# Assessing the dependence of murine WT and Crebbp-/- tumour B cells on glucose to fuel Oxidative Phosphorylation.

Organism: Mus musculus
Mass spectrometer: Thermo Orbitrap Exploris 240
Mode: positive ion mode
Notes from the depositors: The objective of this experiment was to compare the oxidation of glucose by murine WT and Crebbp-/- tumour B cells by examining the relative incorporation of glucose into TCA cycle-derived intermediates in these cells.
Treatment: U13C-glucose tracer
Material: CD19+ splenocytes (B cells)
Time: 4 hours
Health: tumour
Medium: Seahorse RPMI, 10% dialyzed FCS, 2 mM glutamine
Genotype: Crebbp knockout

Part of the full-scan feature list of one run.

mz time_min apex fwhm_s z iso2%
405.199 2.98 2.4e5 189 - -
467.147 2.98 5.5e4 52 - -
150.113 2.99 1.8e5 13 - -
242.100 2.99 1.6e5 10 - -
550.709 2.99 8.3e4 24 2 -
445.666 2.99 6.3e4 52 - -
453.188 2.99 5.3e4 10 - -
212.089 3.04 2.7e5 9 - -
213.101 3.04 1.0e5 18 - -
179.126 3.07 6.3e4 43 - -
212.099 3.09 6.0e5 4 - -
97.040 3.09 7.3e4 8 - -
479.192 3.12 2.6e5 10 1 -
484.209 3.12 1.2e5 9 1 -
268.104 3.13 7.6e5 10 1 7
273.121 3.13 2.7e5 10 1 12
189.123 3.15 6.1e4 18 - -
162.076 3.18 1.2e5 12 - -
157.170 3.20 8.5e4 40 - -
178.123 3.26 4.3e5 64 - -
119.070 3.26 5.2e4 62 - -
316.069 3.28 7.7e4 50 - -
85.076 3.31 9.0e5 4 - -
103.087 3.31 7.4e5 4 - -
194.085 3.31 7.2e5 7 - -
98.071 3.31 5.2e5 4 - -
101.071 3.31 2.1e5 4 - -
124.087 3.31 2.0e5 4 - -
115.087 3.31 7.0e4 4 - -
87.055 3.31 5.2e4 10 - -
210.134 3.34 2.1e5 11 - -
136.062 3.34 1.4e5 12 - -
212.089 3.35 2.8e5 21 - -
132.066 3.40 1.4e5 13 - -
114.055 3.41 1.4e5 17 - -
129.066 3.41 9.2e4 17 - -
320.295 3.41 7.4e4 31 - -
235.129 3.41 5.4e4 9 - -
194.085 3.43 7.5e5 5 - -
175.108 3.43 6.6e4 12 - -
